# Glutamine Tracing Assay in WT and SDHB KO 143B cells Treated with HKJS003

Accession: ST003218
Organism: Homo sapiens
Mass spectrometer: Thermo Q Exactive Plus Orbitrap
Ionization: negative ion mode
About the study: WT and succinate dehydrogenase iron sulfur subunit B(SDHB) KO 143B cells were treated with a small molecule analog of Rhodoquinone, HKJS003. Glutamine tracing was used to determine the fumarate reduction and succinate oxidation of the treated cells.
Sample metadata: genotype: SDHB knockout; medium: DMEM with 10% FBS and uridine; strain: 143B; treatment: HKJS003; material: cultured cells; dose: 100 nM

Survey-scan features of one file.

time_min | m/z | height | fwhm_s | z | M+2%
8.12 | 227.093 | 4.3e4 | 9 | - | -
8.13 | 666.279 | 1.1e5 | 9 | - | -
8.13 | 638.213 | 8.2e4 | 7 | 1 | -
8.13 | 246.076 | 5.6e4 | 11 | - | -
8.13 | 403.195 | 5.4e4 | 13 | - | -
8.13 | 571.229 | 4.3e4 | 10 | - | -
8.15 | 194.083 | 3.4e5 | 13 | - | -
8.15 | 325.126 | 3.3e5 | 11 | - | -
8.15 | 331.132 | 2.5e5 | 14 | - | -
8.15 | 152.132 | 2.1e5 | 8 | - | -
8.15 | 131.090 | 1.9e5 | 168 | - | -
8.15 | 96.055 | 1.0e5 | 7 | - | -
8.15 | 72.992 | 9.8e4 | 31 | - | -
8.15 | 445.083 | 9.0e4 | 27 | - | -
8.15 | 162.048 | 9.0e4 | 16 | - | -
8.15 | 74.992 | 8.5e4 | 6 | - | -
8.15 | 140.071 | 7.6e4 | 6 | - | -
8.15 | 392.104 | 7.0e4 | 7 | - | -
8.15 | 220.084 | 5.3e4 | 6 | - | -
8.15 | 556.175 | 6.6e4 | 7 | - | -
8.15 | 584.239 | 6.2e4 | 6 | - | -
8.15 | 410.114 | 4.5e4 | 10 | - | -
8.17 | 304.071 | 3.5e5 | 11 | - | -
8.17 | 209.094 | 1.1e5 | 8 | - | -
8.17 | 288.076 | 1.1e5 | 11 | - | -
8.17 | 554.159 | 9.7e4 | 8 | - | -
8.17 | 111.008 | 8.2e4 | 16 | - | -
8.17 | 402.165 | 7.7e4 | 10 | - | -
8.17 | 374.093 | 7.4e4 | 11 | - | -
8.17 | 349.047 | 6.7e4 | 8 | - | -
8.17 | 348.050 | 6.5e4 | 10 | - | -
8.17 | 426.131 | 5.6e4 | 8 | - | -
8.17 | 499.148 | 5.2e4 | 24 | - | -
8.17 | 292.059 | 4.7e4 | 16 | - | -
8.17 | 408.172 | 7.0e4 | 10 | - | -
8.19 | 555.155 | 1.9e5 | 8 | 1 | -
8.19 | 340.122 | 1.8e5 | 9 | - | -
8.19 | 427.126 | 1.5e5 | 10 | 1 | -
8.19 | 97.028 | 1.3e5 | 26 | - | -
8.19 | 151.062 | 1.0e5 | 10 | - | -
8.19 | 278.982 | 7.8e4 | 11 | - | -
8.19 | 234.076 | 7.5e4 | 7 | - | -
8.19 | 239.077 | 6.6e4 | 10 | - | -
8.20 | 383.100 | 3.5e5 | 8 | 1 | -
8.20 | 365.115 | 5.0e4 | 7 | - | -
8.22 | 502.176 | 3.1e5 | 7 | 1 | -
8.22 | 131.045 | 1.9e5 | 16 | - | -
8.22 | 123.996 | 1.5e5 | 13 | - | -
8.22 | 382.048 | 1.4e5 | 9 | 1 | -
8.22 | 315.130 | 1.2e5 | 12 | - | -
8.22 | 364.092 | 9.5e4 | 13 | - | -
8.22 | 501.179 | 9.5e4 | 10 | - | -
8.22 | 335.095 | 8.6e4 | 18 | 1 | -
8.22 | 363.062 | 8.4e4 | 10 | - | -
8.22 | 313.122 | 8.0e4 | 11 | - | -
8.22 | 528.107 | 5.7e4 | 8 | - | -
8.22 | 250.026 | 5.5e4 | 3 | - | -
8.22 | 305.065 | 4.7e4 | 11 | - | -
8.22 | 339.125 | 4.7e4 | 10 | - | -
8.22 | 407.080 | 4.6e4 | 8 | - | -
8.22 | 492.121 | 6.7e4 | 8 | - | -
8.24 | 286.060 | 3.2e5 | 10 | 1 | 3
8.24 | 152.052 | 2.2e5 | 8 | - | -
8.24 | 133.064 | 2.1e5 | 17 | - | -
8.24 | 184.062 | 2.0e5 | 13 | - | -
8.24 | 165.019 | 1.9e5 | 18 | - | -
8.24 | 146.058 | 1.5e5 | 14 | - | -
8.24 | 230.105 | 1.2e5 | 6 | - | -
8.24 | 447.126 | 1.2e5 | 8 | 1 | -
8.24 | 382.104 | 1.2e5 | 8 | - | -
8.24 | 252.101 | 1.0e5 | 6 | - | -
8.24 | 251.105 | 1.0e5 | 4 | - | -
8.24 | 251.018 | 1.0e5 | 6 | - | -
8.24 | 301.065 | 7.8e4 | 14 | - | -
8.24 | 327.122 | 4.9e4 | 4 | - | -
8.24 | 253.121 | 4.9e4 | 7 | - | -
8.24 | 238.085 | 4.7e4 | 6 | - | -
8.24 | 229.072 | 4.5e4 | 6 | - | -
8.24 | 279.100 | 4.4e4 | 6 | - | -
8.24 | 250.085 | 4.4e4 | 7 | - | -
8.24 | 513.149 | 4.4e4 | 7 | - | -
8.25 | 464.141 | 1.6e5 | 9 | - | -
8.25 | 392.158 | 6.6e4 | 21 | - | -
8.25 | 466.140 | 5.2e4 | 11 | - | -
8.26 | 277.088 | 3.4e5 | 7 | - | -
8.26 | 108.011 | 3.0e5 | 18 | - | -
8.26 | 74.023 | 2.4e5 | 6 | - | -
8.26 | 103.047 | 1.7e5 | 18 | - | -
8.26 | 664.107 | 1.6e5 | 13 | - | -
8.26 | 320.124 | 1.2e5 | 21 | - | -
8.26 | 788.120 | 1.1e5 | 10 | - | -
8.26 | 298.142 | 9.6e4 | 7 | - | -
8.26 | 127.014 | 9.5e4 | 11 | - | -
8.26 | 141.091 | 8.6e4 | 47 | - | -
8.26 | 166.017 | 8.1e4 | 6 | - | -
8.26 | 321.123 | 7.3e4 | 10 | - | -
8.26 | 241.012 | 7.1e4 | 10 | - | -
8.26 | 304.149 | 5.5e4 | 6 | - | -
8.26 | 282.112 | 5.1e4 | 16 | - | -
8.26 | 330.131 | 5.0e4 | 4 | - | -
8.26 | 226.109 | 4.8e4 | 7 | - | -
8.26 | 349.117 | 4.3e4 | 10 | - | -
8.29 | 89.055 | 3.3e5 | 14 | - | -
8.29 | 125.003 | 3.2e5 | 11 | - | -
8.29 | 153.075 | 2.2e5 | 8 | - | -
8.29 | 815.182 | 2.0e5 | 13 | - | -
8.29 | 150.078 | 1.8e5 | 14 | - | -
8.29 | 464.179 | 1.7e5 | 20 | - | -
8.29 | 77.027 | 1.5e5 | 8 | - | -
8.29 | 105.050 | 1.4e5 | 16 | - | -
8.29 | 100.932 | 1.3e5 | 7 | - | -
8.29 | 161.082 | 1.3e5 | 6 | - | -
8.29 | 150.072 | 1.2e5 | 14 | - | -
8.29 | 326.131 | 1.2e5 | 22 | - | -
8.29 | 99.044 | 1.1e5 | 44 | - | -
8.29 | 164.115 | 9.3e4 | 26 | - | -
8.29 | 257.078 | 9.0e4 | 10 | - | -
8.29 | 515.151 | 7.9e4 | 18 | - | -
8.29 | 418.001 | 7.5e4 | 13 | - | -
8.29 | 90.031 | 7.3e4 | 8 | - | -
8.29 | 221.077 | 6.8e4 | 3 | - | -
8.29 | 487.086 | 5.2e4 | 13 | 1 | -
8.29 | 666.094 | 4.7e4 | 6 | - | -
8.29 | 430.955 | 4.7e4 | 8 | - | -
8.29 | 227.129 | 4.7e4 | 4 | - | -
8.29 | 521.034 | 4.6e4 | 8 | - | -
8.29 | 270.216 | 4.6e4 | 4 | - | -
8.29 | 270.065 | 4.4e4 | 13 | - | -
8.29 | 665.096 | 5.2e4 | 13 | - | -
8.29 | 516.147 | 4.6e4 | 13 | - | -
8.31 | 787.118 | 2.9e5 | 11 | - | -
8.31 | 124.013 | 2.2e5 | 14 | - | -
8.31 | 97.110 | 1.3e5 | 18 | - | -
8.31 | 105.063 | 1.3e5 | 14 | - | -
8.31 | 182.963 | 1.2e5 | 27 | - | -
8.31 | 514.153 | 1.2e5 | 11 | - | -
8.31 | 361.073 | 1.1e5 | 9 | - | -
8.31 | 190.028 | 1.1e5 | 14 | - | -
8.31 | 123.044 | 1.0e5 | 31 | - | -
8.31 | 275.089 | 8.1e4 | 10 | - | -
8.31 | 327.123 | 7.4e4 | 20 | - | -
8.31 | 391.103 | 6.9e4 | 7 | - | -
8.31 | 271.228 | 6.4e4 | 8 | - | -
8.31 | 299.025 | 4.7e4 | 4 | - | -
8.31 | 361.092 | 4.7e4 | 8 | - | -
8.31 | 268.109 | 4.4e4 | 4 | - | -
8.34 | 343.109 | 1.6e5 | 17 | - | -
8.34 | 124.016 | 1.3e5 | 10 | - | -
8.34 | 286.978 | 1.2e5 | 14 | - | -
8.34 | 81.952 | 1.1e5 | 14 | - | -
8.34 | 363.161 | 9.8e4 | 19 | - | -
8.34 | 187.097 | 9.6e4 | 26 | - | -
8.34 | 452.137 | 9.6e4 | 16 | - | -
8.34 | 100.003 | 9.5e4 | 10 | - | -
8.34 | 486.088 | 7.9e4 | 10 | - | -
8.34 | 280.105 | 5.3e4 | 8 | - | -
8.34 | 364.060 | 5.3e4 | 14 | - | -
8.34 | 298.066 | 5.2e4 | 18 | - | -
8.34 | 365.058 | 4.4e4 | 4 | - | -
8.36 | 153.078 | 1.9e5 | 6 | - | -
8.36 | 266.089 | 1.2e5 | 11 | - | -
8.36 | 446.066 | 9.8e4 | 13 | - | -
8.36 | 375.950 | 9.3e4 | 6 | - | -
8.36 | 101.018 | 9.1e4 | 23 | - | -
8.36 | 72.008 | 6.7e4 | 8 | - | -
8.36 | 236.073 | 4.6e4 | 7 | - | -
8.36 | 459.039 | 4.3e4 | 10 | - | -
8.38 | 232.059 | 1.7e5 | 7 | - | -
8.38 | 126.055 | 1.3e5 | 17 | - | -
8.38 | 297.973 | 1.2e5 | 8 | - | -
8.38 | 273.000 | 1.0e5 | 14 | - | -
8.38 | 163.051 | 1.0e5 | 11 | - | -
8.38 | 236.078 | 1.0e5 | 13 | - | -
8.38 | 315.044 | 9.7e4 | 17 | - | -
8.38 | 507.151 | 9.2e4 | 16 | - | -
8.38 | 117.068 | 8.4e4 | 30 | - | -
8.38 | 309.111 | 8.1e4 | 10 | - | -
8.38 | 283.075 | 7.4e4 | 16 | - | -
8.38 | 127.075 | 7.2e4 | 13 | - | -
8.38 | 273.111 | 6.3e4 | 4 | - | -
8.38 | 408.012 | 6.2e4 | 7 | - | -
8.38 | 319.085 | 5.8e4 | 7 | - | -
8.41 | 466.124 | 3.2e5 | 9 | 1 | -
8.41 | 302.100 | 2.8e5 | 13 | 1 | 16
8.41 | 135.052 | 2.3e5 | 13 | - | -
8.41 | 502.198 | 1.9e5 | 9 | - | -
8.41 | 474.132 | 1.5e5 | 10 | - | -
8.41 | 480.203 | 1.2e5 | 18 | - | -
8.41 | 208.985 | 1.1e5 | 6 | - | -
8.41 | 116.927 | 1.1e5 | 14 | - | -
8.41 | 137.053 | 9.1e4 | 9 | - | -
8.41 | 127.014 | 9.0e4 | 20 | - | -
8.41 | 369.132 | 7.7e4 | 7 | - | -
8.41 | 186.051 | 7.7e4 | 7 | - | -
8.41 | 649.194 | 6.3e4 | 6 | - | -
8.41 | 155.107 | 4.9e4 | 7 | - | -
8.41 | 237.076 | 4.3e4 | 6 | - | -
8.41 | 494.190 | 1.4e5 | 10 | 1 | -
8.41 | 518.171 | 5.0e4 | 9 | - | -
8.43 | 133.039 | 3.3e5 | 16 | - | -
8.43 | 176.059 | 3.0e5 | 14 | - | -
8.43 | 129.031 | 2.6e5 | 10 | - | -
8.43 | 161.082 | 1.8e5 | 17 | - | -
8.43 | 171.042 | 1.4e5 | 10 | - | -
8.43 | 160.062 | 1.3e5 | 13 | - | -
8.43 | 104.024 | 1.3e5 | 7 | - | -
8.43 | 140.046 | 1.2e5 | 18 | - | -
8.43 | 98.035 | 1.1e5 | 17 | - | -
8.43 | 318.088 | 1.1e5 | 7 | - | -
8.43 | 368.135 | 9.3e4 | 9 | - | -
8.43 | 97.028 | 8.3e4 | 18 | - | -
8.43 | 234.066 | 7.1e4 | 13 | - | -
8.43 | 167.057 | 6.5e4 | 7 | - | -
8.43 | 335.053 | 6.2e4 | 7 | - | -
8.43 | 313.072 | 6.1e4 | 7 | - | -
8.43 | 153.030 | 5.9e4 | 6 | - | -
8.43 | 341.109 | 1.2e5 | 11 | - | -
8.43 | 363.119 | 6.9e4 | 9 | - | -
8.45 | 326.038 | 1.5e5 | 9 | 1 | -
8.45 | 122.024 | 9.9e4 | 18 | - | -
8.45 | 161.056 | 9.6e4 | 10 | - | -
8.45 | 237.050 | 6.6e4 | 7 | - | -
8.45 | 340.070 | 6.5e4 | 7 | - | -
8.45 | 153.091 | 6.5e4 | 10 | - | -
8.45 | 80.010 | 5.5e4 | 9 | - | -
8.45 | 96.044 | 5.3e4 | 6 | - | -
8.45 | 284.062 | 4.3e4 | 23 | - | -
8.48 | 165.019 | 1.1e5 | 11 | - | -
8.48 | 85.998 | 8.3e4 | 11 | - | -
8.48 | 74.992 | 8.0e4 | 13 | - | -
8.48 | 296.942 | 7.2e4 | 17 | - | -
8.48 | 349.117 | 6.9e4 | 6 | - | -
8.48 | 503.122 | 4.5e4 | 6 | - | -
8.48 | 265.083 | 3.5e5 | 13 | - | -
8.48 | 508.138 | 5.2e4 | 7 | - | -
8.50 | 116.024 | 3.2e5 | 17 | - | -
8.50 | 108.056 | 2.3e5 | 17 | - | -
8.50 | 117.020 | 2.1e5 | 13 | - | -
8.50 | 228.089 | 2.0e5 | 3 | - | -
8.50 | 212.094 | 2.0e5 | 73 | - | -
8.50 | 146.054 | 2.0e5 | 20 | - | -
8.50 | 156.056 | 1.9e5 | 18 | - | -
8.50 | 200.057 | 1.8e5 | 17 | - | -
8.50 | 96.976 | 1.8e5 | 93 | - | -
8.50 | 162.078 | 1.8e5 | 11 | - | -
8.50 | 155.035 | 1.7e5 | 16 | - | -
8.50 | 166.061 | 1.7e5 | 17 | - | -
8.50 | 178.061 | 1.6e5 | 17 | - | -
8.50 | 437.105 | 1.3e5 | 10 | 1 | -
8.50 | 213.078 | 1.3e5 | 16 | - | -
8.50 | 185.046 | 1.3e5 | 13 | - | -
8.50 | 255.100 | 1.2e5 | 4 | - | -
8.50 | 176.082 | 1.1e5 | 11 | - | -
8.50 | 227.105 | 1.0e5 | 4 | - | -
8.50 | 172.957 | 9.3e4 | 13 | - | -
8.50 | 123.030 | 9.1e4 | 6 | - | -
8.50 | 226.109 | 8.9e4 | 4 | - | -
8.50 | 103.039 | 8.3e4 | 14 | - | -
8.50 | 137.046 | 8.3e4 | 9 | - | -
8.50 | 199.133 | 7.1e4 | 13 | - | -
8.50 | 227.069 | 6.3e4 | 4 | - | -
8.50 | 213.149 | 6.2e4 | 7 | - | -
8.50 | 231.088 | 6.1e4 | 4 | - | -
8.50 | 222.078 | 6.1e4 | 4 | - | -
8.50 | 231.100 | 6.1e4 | 4 | - | -
8.50 | 256.085 | 5.5e4 | 4 | - | -
8.50 | 238.084 | 5.5e4 | 4 | - | -
8.50 | 268.096 | 5.1e4 | 3 | - | -
8.50 | 221.068 | 5.0e4 | 4 | - | -
8.50 | 265.121 | 4.9e4 | 3 | - | -
8.50 | 296.127 | 4.8e4 | 10 | - | -
8.50 | 250.085 | 4.7e4 | 4 | - | -
8.50 | 238.073 | 4.7e4 | 4 | - | -
8.50 | 458.091 | 4.6e4 | 9 | - | -
8.50 | 239.069 | 4.5e4 | 10 | - | -
8.50 | 234.100 | 4.5e4 | 4 | - | -
8.50 | 242.068 | 4.4e4 | 7 | - | -
8.50 | 244.120 | 4.3e4 | 4 | - | -
8.50 | 329.125 | 4.3e4 | 9 | - | -
8.51 | 321.131 | 5.2e4 | 14 | - | -
8.51 | 359.169 | 4.3e4 | 7 | - | -
8.52 | 431.092 | 1.8e5 | 10 | - | -
8.52 | 262.070 | 1.6e5 | 10 | - | -
8.52 | 264.077 | 6.9e4 | 13 | - | -
8.52 | 140.071 | 6.8e4 | 7 | - | -
8.52 | 267.093 | 4.7e4 | 6 | - | -
8.53 | 243.062 | 1.2e5 | 14 | - | -
8.55 | 131.070 | 8.6e4 | 19 | - | -
8.55 | 326.125 | 7.3e4 | 6 | - | -
8.55 | 264.083 | 1.2e5 | 11 | - | -
8.57 | 76.003 | 2.4e5 | 7 | - | -
8.57 | 153.065 | 2.2e5 | 7 | - | -
8.57 | 646.175 | 2.0e5 | 13 | - | -
8.57 | 205.073 | 1.7e5 | 19 | - | -
8.57 | 645.177 | 1.7e5 | 10 | - | -
8.57 | 211.073 | 1.5e5 | 17 | - | -
8.57 | 225.099 | 1.2e5 | 15 | - | -
8.57 | 253.084 | 9.3e4 | 7 | - | -
8.57 | 295.094 | 7.4e4 | 11 | - | -
8.57 | 266.116 | 7.1e4 | 4 | - | -
8.57 | 227.069 | 6.4e4 | 3 | - | -
8.57 | 268.096 | 5.8e4 | 7 | - | -
8.57 | 231.088 | 5.8e4 | 4 | - | -
8.57 | 111.008 | 5.2e4 | 6 | - | -
8.57 | 173.118 | 5.0e4 | 6 | - | -
8.57 | 257.080 | 4.9e4 | 4 | - | -
8.57 | 306.111 | 4.8e4 | 3 | - | -
8.57 | 249.090 | 4.7e4 | 7 | - | -
8.58 | 641.158 | 2.5e5 | 11 | - | -
8.58 | 640.161 | 2.4e5 | 11 | - | -
8.58 | 309.069 | 1.7e5 | 14 | - | -
8.58 | 613.161 | 9.0e4 | 9 | 1 | -
8.58 | 259.095 | 8.2e4 | 17 | - | -
8.58 | 663.140 | 6.3e4 | 13 | - | -
8.58 | 636.142 | 5.7e4 | 11 | 1 | -
8.60 | 166.017 | 1.2e5 | 10 | - | -
8.60 | 218.104 | 1.0e5 | 20 | - | -
8.60 | 651.301 | 1.0e5 | 11 | - | -
8.60 | 155.541 | 9.9e4 | 6 | - | -
8.60 | 88.003 | 8.2e4 | 13 | - | -
8.60 | 165.040 | 7.8e4 | 13 | - | -
8.60 | 94.992 | 6.8e4 | 7 | - | -
8.60 | 159.102 | 6.0e4 | 7 | - | -
8.60 | 350.047 | 5.0e4 | 3 | - | -
8.60 | 344.033 | 4.8e4 | 17 | - | -
8.60 | 329.030 | 4.4e4 | 6 | - | -
8.60 | 637.286 | 2.1e5 | 10 | - | -
8.60 | 305.045 | 5.5e4 | 11 | - | -
8.62 | 334.072 | 3.2e5 | 16 | - | -
8.62 | 278.103 | 2.4e5 | 10 | - | -
8.62 | 106.062 | 2.3e5 | 6 | - | -
8.62 | 623.270 | 2.2e5 | 10 | - | -
8.62 | 624.192 | 1.8e5 | 10 | 1 | 29
8.62 | 624.269 | 1.7e5 | 11 | 1 | 11
8.62 | 647.173 | 1.1e5 | 10 | - | -
8.62 | 329.055 | 8.8e4 | 16 | - | -
8.62 | 619.254 | 8.4e4 | 11 | - | -
8.62 | 652.300 | 8.4e4 | 13 | 1 | -
8.62 | 172.142 | 7.7e4 | 17 | - | -
8.62 | 124.039 | 7.7e4 | 14 | - | -
8.62 | 304.061 | 6.4e4 | 7 | - | -
8.62 | 502.111 | 5.1e4 | 14 | - | -
8.62 | 250.145 | 4.9e4 | 6 | - | -
8.62 | 332.072 | 4.7e4 | 4 | - | -
8.62 | 411.019 | 4.3e4 | 9 | - | -
8.62 | 272.089 | 3.3e5 | 13 | 1 | -
8.62 | 619.176 | 2.3e5 | 10 | 1 | -
8.62 | 623.195 | 1.5e5 | 9 | - | -
8.62 | 632.269 | 1.4e5 | 11 | 1 | 20
8.62 | 293.083 | 1.2e5 | 13 | - | -
8.62 | 635.144 | 1.0e5 | 10 | - | -
8.62 | 642.157 | 9.2e4 | 9 | - | -
8.62 | 646.285 | 8.7e4 | 11 | 1 | 21
8.62 | 604.238 | 7.4e4 | 10 | 1 | -
8.62 | 662.144 | 7.3e4 | 13 | - | -
8.62 | 668.157 | 5.6e4 | 11 | - | -
8.62 | 610.252 | 5.5e4 | 10 | - | -
8.62 | 657.127 | 4.5e4 | 10 | - | -
8.64 | 135.055 | 3.1e5 | 9 | - | -
8.64 | 210.078 | 3.0e5 | 17 | - | -
8.64 | 183.067 | 2.5e5 | 19 | - | -
8.64 | 134.071 | 2.4e5 | 17 | - | -
8.64 | 152.051 | 2.2e5 | 8 | - | -
8.64 | 618.178 | 2.2e5 | 9 | - | -
8.64 | 123.019 | 2.1e5 | 16 | - | -
8.64 | 155.042 | 1.9e5 | 13 | - | -
8.64 | 200.094 | 1.8e5 | 18 | - | -
8.64 | 142.040 | 1.7e5 | 4 | - | -
8.64 | 94.003 | 1.7e5 | 17 | - | -
8.64 | 78.958 | 1.6e5 | 7 | - | -
8.64 | 169.051 | 1.4e5 | 13 | - | -
8.64 | 165.077 | 1.4e5 | 17 | - | -
8.64 | 638.284 | 1.4e5 | 11 | 1 | -
8.64 | 132.019 | 1.2e5 | 11 | - | -
8.64 | 239.105 | 1.2e5 | 11 | - | -
8.64 | 117.019 | 1.1e5 | 7 | - | -
8.64 | 143.045 | 9.8e4 | 9 | - | -
8.64 | 172.051 | 9.2e4 | 9 | - | -
8.64 | 153.029 | 8.4e4 | 7 | - | -
8.64 | 273.086 | 7.4e4 | 13 | - | -
8.64 | 233.191 | 6.5e4 | 4 | - | -
8.64 | 338.067 | 6.4e4 | 11 | - | -
8.64 | 250.093 | 6.1e4 | 4 | 1 | -
8.64 | 254.105 | 5.9e4 | 9 | - | -
8.64 | 344.080 | 5.2e4 | 6 | - | -
8.64 | 233.116 | 5.1e4 | 7 | - | -
8.64 | 227.093 | 5.0e4 | 6 | - | -
8.64 | 368.011 | 4.8e4 | 11 | - | -
8.64 | 598.161 | 4.7e4 | 7 | - | -
8.65 | 618.253 | 1.8e5 | 10 | - | -
8.65 | 609.254 | 8.1e4 | 11 | - | -
8.65 | 291.084 | 6.8e4 | 7 | - | -
8.65 | 335.075 | 5.1e4 | 9 | - | -
8.65 | 493.179 | 4.7e4 | 17 | - | -
8.67 | 132.041 | 3.3e5 | 7 | - | -
8.67 | 526.150 | 2.0e5 | 7 | - | -
8.67 | 311.075 | 1.8e5 | 11 | - | -
8.67 | 72.008 | 1.3e5 | 16 | - | -
8.67 | 343.083 | 1.2e5 | 6 | - | -
8.67 | 196.072 | 1.2e5 | 9 | - | -
